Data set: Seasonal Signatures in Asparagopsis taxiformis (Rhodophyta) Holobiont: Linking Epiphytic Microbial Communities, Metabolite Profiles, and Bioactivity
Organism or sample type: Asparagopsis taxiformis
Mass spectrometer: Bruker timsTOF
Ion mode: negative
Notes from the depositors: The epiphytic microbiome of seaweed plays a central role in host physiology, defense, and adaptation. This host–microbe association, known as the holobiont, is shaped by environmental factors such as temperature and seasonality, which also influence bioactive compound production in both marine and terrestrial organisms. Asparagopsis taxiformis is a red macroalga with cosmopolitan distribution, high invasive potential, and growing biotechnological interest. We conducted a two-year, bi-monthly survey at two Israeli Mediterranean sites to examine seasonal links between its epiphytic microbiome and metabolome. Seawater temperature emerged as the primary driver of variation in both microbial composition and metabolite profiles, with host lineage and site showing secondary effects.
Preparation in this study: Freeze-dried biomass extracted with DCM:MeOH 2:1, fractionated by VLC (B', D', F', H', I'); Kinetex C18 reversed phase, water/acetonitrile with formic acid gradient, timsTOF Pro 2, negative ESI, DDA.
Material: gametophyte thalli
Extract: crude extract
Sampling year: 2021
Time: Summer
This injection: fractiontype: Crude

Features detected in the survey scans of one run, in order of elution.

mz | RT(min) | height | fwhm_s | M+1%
614.7546 | 4.42 | 2.3e3 | 20 | -
658.7447 | 4.42 | 1.8e3 | 19 | -
592.8514 | 4.44 | 2.3e3 | 21 | -
310.8559 | 4.44 | 2.3e3 | 39 | -
356.7399 | 4.44 | 1.7e3 | 14 | -
660.7431 | 4.44 | 1.5e3 | 17 | -
610.7586 | 4.46 | 2.3e3 | 21 | -
590.8532 | 4.46 | 2.1e3 | 28 | -
362.7337 | 4.46 | 1.7e3 | 36 | -
158.9247 | 4.46 | 1.7e3 | 20 | -
348.8483 | 4.46 | 1.6e3 | 9 | -
358.7382 | 4.48 | 4.4e3 | 21 | -
437.1919 | 4.48 | 3.8e3 | 15 | -
350.8460 | 4.48 | 3.4e3 | 13 | -
352.8439 | 4.48 | 2.7e3 | 12 | -
405.1667 | 4.48 | 1.6e3 | 10 | -
228.9317 | 4.50 | 1.9e3 | 115 | -
156.9277 | 4.56 | 8.4e3 | 37 | -
330.7788 | 4.56 | 2.3e3 | 25 | -
328.7822 | 4.56 | 2.1e3 | 35 | -
510.5865 | 4.56 | 1.5e3 | 5 | -
526.6796 | 4.56 | 1.5e3 | 8 | -
369.8926 | 4.58 | 8.8e3 | 37 | -
142.0508 | 4.58 | 5.2e3 | 11 | -
528.6787 | 4.58 | 2.0e3 | 11 | -
597.6496 | 4.58 | 1.7e3 | 9 | -
394.7156 | 4.58 | 1.6e3 | 7 | -
446.8595 | 4.58 | 1.3e3 | 8 | -
230.8715 | 4.60 | 1.5e3 | 14 | -
144.0454 | 4.62 | 6.4e3 | 13 | -
599.6471 | 4.62 | 2.0e3 | 8 | -
396.7128 | 4.62 | 2.0e3 | 31 | -
344.8088 | 4.62 | 1.9e3 | 11 | -
184.8831 | 4.62 | 1.6e3 | 15 | -
412.8412 | 4.63 | 5.3e3 | 29 | -
198.8395 | 4.65 | 2.2e3 | 44 | -
342.8104 | 4.65 | 1.9e3 | 11 | -
411.8443 | 4.65 | 1.6e3 | 29 | -
188.9392 | 4.69 | 4.1e3 | 142 | -
414.8383 | 4.70 | 9.0e3 | 31 | -
400.1610 | 4.70 | 4.4e3 | 10 | -
443.6556 | 4.70 | 3.2e3 | 10 | -
418.8327 | 4.70 | 2.2e3 | 35 | -
179.0348 | 4.72 | 3.0e3 | 9 | -
196.8426 | 4.72 | 2.9e3 | 44 | -
413.8421 | 4.72 | 2.6e3 | 34 | -
366.7286 | 4.72 | 2.1e3 | 16 | -
364.7307 | 4.74 | 2.0e3 | 18 | -
143.1072 | 4.74 | 1.7e3 | 5 | -
441.6579 | 4.74 | 1.2e3 | 5 | -
416.8359 | 4.76 | 6.5e3 | 32 | -
456.7902 | 4.76 | 4.5e3 | 26 | -
445.6538 | 4.76 | 3.0e3 | 10 | -
206.9493 | 4.76 | 2.3e3 | 161 | -
459.7895 | 4.77 | 3.1e3 | 34 | -
382.8417 | 4.77 | 2.7e3 | 8 | -
162.8815 | 4.77 | 2.6e3 | 41 | -
384.8399 | 4.77 | 2.5e3 | 12 | -
415.8398 | 4.77 | 2.2e3 | 33 | -
562.8350 | 4.77 | 1.6e3 | 18 | -
304.8045 | 4.77 | 1.0e3 | 4 | -
429.7839 | 4.79 | 2.7e3 | 34 | -
216.9229 | 4.79 | 1.1e3 | 9 | -
242.1761 | 4.81 | 9.5e3 | 9 | 18
280.8276 | 4.81 | 7.4e3 | 10 | -
440.6621 | 4.81 | 3.7e3 | 10 | -
278.8296 | 4.81 | 3.4e3 | 11 | -
442.6600 | 4.81 | 2.7e3 | 13 | -
198.8797 | 4.81 | 2.0e3 | 52 | -
564.8339 | 4.81 | 1.8e3 | 19 | -
528.6783 | 4.81 | 1.5e3 | 5 | -
457.7915 | 4.83 | 3.3e3 | 28 | -
282.8262 | 4.83 | 3.3e3 | 11 | -
438.6641 | 4.83 | 2.6e3 | 9 | -
476.6651 | 4.83 | 2.1e3 | 7 | -
478.6632 | 4.83 | 1.7e3 | 5 | -
474.6675 | 4.83 | 1.6e3 | 5 | -
460.7856 | 4.84 | 8.6e3 | 32 | 19
283.9417 | 4.84 | 5.1e3 | 9 | -
399.2385 | 4.84 | 2.9e3 | 18 | -
288.8815 | 4.84 | 2.0e3 | 13 | -
455.7942 | 4.84 | 1.3e3 | 14 | -
184.8830 | 4.84 | 1.2e3 | 7 | -
458.7878 | 4.86 | 9.9e3 | 32 | -
288.9328 | 4.86 | 2.4e3 | 13 | -
212.9536 | 4.86 | 1.5e3 | 10 | -
194.9432 | 4.88 | 2.6e3 | 16 | -
338.7523 | 4.88 | 1.7e3 | 13 | -
192.9463 | 4.90 | 3.8e3 | 16 | -
502.7371 | 4.90 | 2.2e3 | 36 | -
162.9801 | 4.90 | 2.0e3 | 7 | -
533.0784 | 4.90 | 1.5e3 | 5 | -
506.7331 | 4.90 | 1.5e3 | 21 | -
292.7640 | 4.90 | 1.4e3 | 17 | -
410.8541 | 4.92 | 2.7e3 | 9 | -
407.8266 | 4.94 | 3.8e3 | 7 | -
409.8247 | 4.94 | 3.0e3 | 9 | -
402.8041 | 4.94 | 2.0e3 | 5 | -
336.7539 | 4.94 | 1.5e3 | 13 | -
450.6309 | 4.96 | 1.0e4 | 9 | -
292.7948 | 4.96 | 4.1e3 | 10 | -
448.6335 | 4.96 | 2.8e3 | 11 | -
268.0016 | 4.96 | 2.6e3 | 7 | -
290.7973 | 4.96 | 2.2e3 | 12 | -
367.2117 | 4.96 | 1.4e3 | 17 | -
454.6268 | 4.99 | 9.5e3 | 10 | -
631.6896 | 4.99 | 3.7e3 | 6 | -
504.7351 | 4.99 | 2.7e3 | 35 | -
294.7930 | 4.99 | 2.0e3 | 10 | -
204.9461 | 4.99 | 1.8e3 | 9 | -
330.8852 | 5.01 | 2.4e3 | 16 | -
178.0507 | 5.01 | 2.0e3 | 6 | -
328.8870 | 5.01 | 1.8e3 | 10 | -
402.6375 | 5.01 | 1.2e3 | 12 | -
350.8463 | 5.03 | 1.5e3 | 13 | -
288.7778 | 5.05 | 2.2e3 | 5 | -
366.7464 | 5.05 | 1.9e3 | 30 | -
513.0156 | 5.05 | 1.5e3 | 5 | -
364.7484 | 5.07 | 2.1e3 | 25 | -
416.6835 | 5.07 | 2.1e3 | 10 | -
444.1164 | 5.07 | 1.9e3 | 7 | -
329.2330 | 5.07 | 1.8e3 | 6 | -
381.2278 | 5.07 | 1.7e3 | 9 | -
422.1348 | 5.09 | 7.4e3 | 9 | 27
548.6848 | 5.09 | 1.7e3 | 27 | -
224.8771 | 5.09 | 1.6e3 | 31 | -
414.6860 | 5.09 | 1.4e3 | 7 | -
492.6430 | 5.11 | 1.7e3 | 13 | -
374.8350 | 5.13 | 6.4e3 | 8 | -
308.8586 | 5.13 | 3.5e3 | 58 | -
372.8353 | 5.13 | 3.0e3 | 8 | -
490.6443 | 5.13 | 1.7e3 | 16 | -
304.7861 | 5.15 | 7.8e3 | 8 | -
190.0503 | 5.15 | 6.4e3 | 8 | -
464.6295 | 5.15 | 4.5e3 | 9 | -
300.7904 | 5.15 | 4.0e3 | 9 | -
376.8326 | 5.15 | 2.6e3 | 8 | -
363.1553 | 5.15 | 2.3e3 | 11 | -
345.1456 | 5.15 | 1.6e3 | 7 | -
138.9395 | 5.17 | 7.6e3 | 9 | -
140.9375 | 5.17 | 6.9e3 | 11 | -
238.8843 | 5.17 | 4.5e3 | 39 | -
124.9241 | 5.17 | 4.0e3 | 8 | -
126.9217 | 5.17 | 3.6e3 | 12 | -
240.8808 | 5.17 | 2.5e3 | 17 | -
299.0440 | 5.17 | 2.2e3 | 26 | -
245.9540 | 5.19 | 4.2e3 | 7 | -
417.2273 | 5.19 | 3.5e3 | 12 | -
196.0610 | 5.19 | 1.6e3 | 10 | -
330.7793 | 5.19 | 1.1e3 | 9 | -
474.7572 | 5.20 | 7.8e3 | 6 | -
243.9571 | 5.20 | 6.9e3 | 8 | -
476.7548 | 5.20 | 6.3e3 | 10 | -
224.8676 | 5.20 | 4.9e3 | 13 | -
494.7649 | 5.20 | 2.8e3 | 6 | -
492.7667 | 5.20 | 2.5e3 | 6 | -
506.6875 | 5.20 | 1.5e3 | 19 | -
222.8705 | 5.22 | 9.4e3 | 13 | -
220.8731 | 5.22 | 7.9e3 | 10 | -
207.0692 | 5.22 | 4.8e3 | 12 | -
478.7515 | 5.22 | 3.9e3 | 6 | -
274.7533 | 5.22 | 3.5e3 | 6 | -
276.7511 | 5.22 | 3.4e3 | 5 | -
332.7201 | 5.22 | 3.0e3 | 55 | -
472.7596 | 5.22 | 2.8e3 | 5 | -
358.7459 | 5.25 | 9.7e3 | 8 | -
360.7432 | 5.25 | 9.2e3 | 8 | -
286.7392 | 5.25 | 5.9e3 | 25 | -
362.7406 | 5.25 | 5.2e3 | 8 | -
356.7476 | 5.25 | 3.7e3 | 7 | -
508.6855 | 5.25 | 2.1e3 | 22 | -
261.0590 | 5.25 | 1.8e3 | 28 | -
383.2430 | 5.25 | 1.8e3 | 11 | -
444.7201 | 5.25 | 1.4e3 | 13 | -
284.7411 | 5.27 | 3.4e3 | 27 | -
288.7371 | 5.27 | 3.2e3 | 28 | -
350.7738 | 5.27 | 2.6e3 | 9 | -
442.6586 | 5.27 | 2.5e3 | 10 | -
348.7762 | 5.27 | 1.8e3 | 8 | -
456.6321 | 5.29 | 6.1e3 | 20 | -
338.7654 | 5.29 | 2.3e3 | 6 | -
200.8773 | 5.29 | 2.1e3 | 68 | -
144.9646 | 5.29 | 2.0e3 | 97 | -
398.7087 | 5.29 | 2.0e3 | 9 | -
510.6825 | 5.29 | 1.6e3 | 15 | -
322.7693 | 5.32 | 8.8e3 | 7 | -
498.5808 | 5.32 | 7.7e3 | 10 | -
412.6393 | 5.32 | 7.5e3 | 11 | -
482.6127 | 5.32 | 7.4e3 | 11 | -
236.7551 | 5.32 | 7.1e3 | 10 | -
194.8034 | 5.32 | 6.4e3 | 10 | -
432.6298 | 5.32 | 6.4e3 | 11 | -
324.7677 | 5.32 | 6.2e3 | 8 | -
242.7492 | 5.32 | 6.1e3 | 11 | -
474.6212 | 5.32 | 4.5e3 | 7 | -
196.8012 | 5.32 | 4.4e3 | 9 | -
418.6332 | 5.32 | 3.5e3 | 10 | -
326.7648 | 5.32 | 3.3e3 | 8 | -
320.7725 | 5.32 | 3.3e3 | 10 | -
333.1451 | 5.32 | 2.8e3 | 13 | -
